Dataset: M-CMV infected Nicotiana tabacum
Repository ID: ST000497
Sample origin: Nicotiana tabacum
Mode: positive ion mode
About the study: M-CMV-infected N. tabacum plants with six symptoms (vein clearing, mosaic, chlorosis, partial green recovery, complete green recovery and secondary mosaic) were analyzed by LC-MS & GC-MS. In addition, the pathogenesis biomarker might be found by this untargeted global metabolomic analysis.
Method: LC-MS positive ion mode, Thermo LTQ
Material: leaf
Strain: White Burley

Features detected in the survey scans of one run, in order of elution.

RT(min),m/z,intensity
2.98,587.9,1.6e4
2.98,390.1,1.6e4
2.98,426.0,1.5e4
2.98,575.3,1.4e4
2.99,521.8,5.1e4
2.99,375.1,3.1e4
2.99,275.9,2.9e4
2.99,628.9,2.5e4
2.99,601.9,2.3e4
2.99,329.3,2.2e4
2.99,627.0,2.2e4
2.99,328.1,2.1e4
2.99,784.8,1.8e4
2.99,635.5,1.4e4
2.99,787.1,1.3e4
2.99,275.4,6.8e4
2.99,231.1,4.8e4
2.99,318.9,4.4e4
2.99,277.5,4.0e4
2.99,238.2,3.9e4
2.99,524.0,3.5e4
2.99,82.4,3.4e4
2.99,522.8,3.3e4
2.99,510.7,2.6e4
2.99,733.8,2.5e4
2.99,731.8,2.3e4
2.99,434.1,2.1e4
2.99,512.7,2.0e4
2.99,788.1,1.6e4
2.99,633.4,1.5e4
2.99,795.6,1.5e4
2.99,789.8,1.5e4
2.99,325.3,1.4e4
2.99,503.6,1.4e4
2.99,586.1,1.3e4
2.99,789.0,1.3e4
2.99,592.7,1.3e4
2.99,594.7,1.2e4
3.00,374.3,3.0e4
3.00,630.0,2.1e4
3.00,574.1,1.6e4
3.00,345.7,1.3e4
3.00,429.7,1.2e4
3.01,216.1,3.7e4
3.01,346.2,1.8e4
3.01,631.9,1.6e4
3.01,254.1,1.2e4
3.02,409.3,4.1e4
3.02,403.3,2.2e4
3.02,464.2,1.6e4
3.02,387.2,5.5e4
3.02,215.0,4.0e4
3.02,404.2,1.8e4
3.02,464.5,1.6e4
3.02,312.3,1.2e4
3.03,415.1,4.5e4
3.03,313.2,2.2e4
3.03,413.3,1.9e4
3.03,438.4,1.6e4
3.04,413.9,6.9e4
3.04,553.8,5.4e4
3.04,142.1,4.9e4
3.04,212.2,3.6e4
3.04,286.4,3.2e4
3.04,392.1,3.0e4
3.04,314.0,1.7e4
3.04,482.2,1.3e4
3.04,447.4,1.3e4
3.04,332.1,1.3e4
3.04,573.1,1.3e4
3.04,505.3,1.2e4
3.04,606.9,2.9e4
3.04,605.9,2.6e4
3.04,454.4,1.8e4
3.04,134.1,1.5e4
3.04,389.1,1.4e4
3.04,321.1,1.3e4
3.05,209.2,4.1e4
3.05,190.1,3.9e4
3.05,260.2,2.2e4
3.05,225.1,2.1e4
3.05,308.5,1.5e4
3.06,462.8,1.6e4
3.06,131.0,1.2e4
3.06,443.4,5.5e4
3.06,274.2,1.5e4
3.07,256.2,4.8e4
3.07,307.2,1.4e4
3.08,375.3,3.9e4
3.08,138.0,3.6e4
3.08,167.0,3.1e4
3.08,145.0,2.7e4
3.08,303.4,2.4e4
3.08,258.2,1.8e4
3.08,306.2,1.3e4
3.09,496.4,4.9e4
3.09,337.2,1.4e4
3.09,438.0,1.3e4
3.09,263.1,1.2e4
3.10,736.1,3.9e4
